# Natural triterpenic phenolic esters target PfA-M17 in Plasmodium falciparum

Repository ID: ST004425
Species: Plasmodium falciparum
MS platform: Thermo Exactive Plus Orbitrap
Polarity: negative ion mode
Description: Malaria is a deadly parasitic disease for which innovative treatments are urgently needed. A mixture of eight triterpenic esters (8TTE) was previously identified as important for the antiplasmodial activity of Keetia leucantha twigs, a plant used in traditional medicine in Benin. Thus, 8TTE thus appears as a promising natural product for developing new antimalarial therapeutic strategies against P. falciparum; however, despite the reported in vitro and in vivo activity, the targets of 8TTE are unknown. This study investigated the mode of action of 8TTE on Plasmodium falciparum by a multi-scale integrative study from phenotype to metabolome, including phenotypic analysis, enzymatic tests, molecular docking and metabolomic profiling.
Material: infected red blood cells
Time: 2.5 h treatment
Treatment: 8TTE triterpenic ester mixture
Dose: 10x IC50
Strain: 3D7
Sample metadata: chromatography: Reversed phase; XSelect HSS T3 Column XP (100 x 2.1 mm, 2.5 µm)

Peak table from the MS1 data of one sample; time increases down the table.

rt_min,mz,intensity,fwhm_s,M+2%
0.06,96.969,6.5e5,3,-
0.11,96.969,6.6e5,3,-
0.27,96.969,6.2e5,3,-
0.33,116.928,9.7e5,9,-
0.34,96.969,6.5e5,5,-
0.39,96.969,6.7e5,3,-
0.43,155.001,7.9e5,4,-
0.60,155.001,8.5e5,22,-
0.60,96.969,6.7e5,24,-
0.74,116.928,1.2e6,4,-
0.77,116.928,1.3e6,4,-
0.79,202.025,5.5e5,2,-
0.81,202.025,8.8e5,3,9
0.81,236.991,3.9e5,3,16
0.83,283.027,2.1e6,5,14
0.85,365.029,1.2e6,5,14
0.85,447.032,9.8e5,5,14
0.88,141.013,1.3e6,3,-
0.88,223.024,5.4e5,3,-
0.91,223.014,5.0e5,6,-
0.92,143.020,1.3e6,3,-
0.92,305.012,5.5e5,9,-
0.93,201.024,5.1e5,4,-
0.93,141.004,4.7e5,3,-
0.94,141.013,1.9e6,4,-
0.95,156.990,2.9e6,5,-
0.99,223.013,7.5e5,10,-
0.99,141.028,3.9e5,4,-
1.00,223.023,6.6e5,7,-
1.00,141.003,4.1e5,9,-
1.02,141.013,3.2e6,10,-
1.02,223.013,8.7e5,3,-
1.03,116.928,6.5e5,7,-
1.04,141.013,3.1e6,2,-
1.15,797.539,7.2e5,12,-
1.15,756.537,6.0e5,11,-
1.15,715.536,4.7e5,12,-
1.16,223.013,1.2e6,6,-
1.16,305.012,1.0e6,15,-
1.16,305.029,9.2e5,9,-
1.16,387.011,6.0e5,13,-
1.16,772.009,4.6e5,9,-
1.17,223.013,1.5e6,5,-
1.17,674.535,4.4e5,7,-
1.18,469.009,4.0e5,5,-
1.19,723.021,7.6e5,11,-
1.20,797.037,4.1e6,18,-
1.20,764.022,1.2e6,11,-
1.21,169.047,1.7e6,13,-
1.21,756.035,1.3e6,13,-
1.21,500.974,8.8e5,7,24
1.21,674.033,7.5e5,11,-
1.21,140.778,6.7e5,4,-
1.21,336.969,5.6e5,6,-
1.21,127.001,5.6e5,6,-
1.21,333.052,3.9e5,9,-
1.21,155.032,3.8e5,12,-
1.21,731.008,4.0e6,10,7
1.21,664.980,1.1e6,7,14
1.21,582.977,1.1e6,6,-
1.21,418.972,8.8e5,6,16
1.21,746.982,7.1e5,7,14
1.21,682.020,5.2e5,10,-
1.21,251.050,5.0e5,13,-
1.22,184.058,1.4e6,2,-
1.22,764.524,4.9e5,13,-
1.23,102.055,7.8e5,3,-
1.24,173.103,2.6e6,5,-
1.24,236.064,1.4e6,5,-
1.24,255.106,1.2e6,5,-
1.24,266.061,6.3e5,3,-
1.24,348.063,5.2e5,4,-
1.25,337.109,5.1e5,4,-
1.25,318.066,4.3e5,3,-
1.25,419.111,3.8e5,4,-
1.26,154.061,2.2e6,5,-
1.26,217.002,1.2e6,3,-
1.26,201.024,9.9e5,4,12
1.26,299.004,6.6e5,3,-
1.26,381.007,4.7e5,2,-
1.27,186.037,3.9e6,3,-
1.27,213.048,3.4e6,3,-
1.27,156.027,2.2e6,3,-
1.27,391.069,1.1e6,3,-
1.27,295.051,1.0e6,2,-
1.27,268.040,9.4e5,2,-
1.27,238.029,6.0e5,2,-
1.27,350.043,5.3e5,3,-
1.27,377.053,5.2e5,2,-
1.27,320.032,5.0e5,3,-
1.27,473.071,4.4e5,2,-
1.27,260.997,3.7e5,3,-
1.28,309.066,2.1e6,3,-
1.28,155.001,1.9e6,2,4
1.28,130.050,1.4e6,2,26
1.28,170.042,1.2e6,2,-
1.28,113.035,1.2e6,2,-
1.28,89.024,1.0e6,2,-
1.28,118.050,9.3e5,2,-
1.28,263.096,8.8e5,3,-
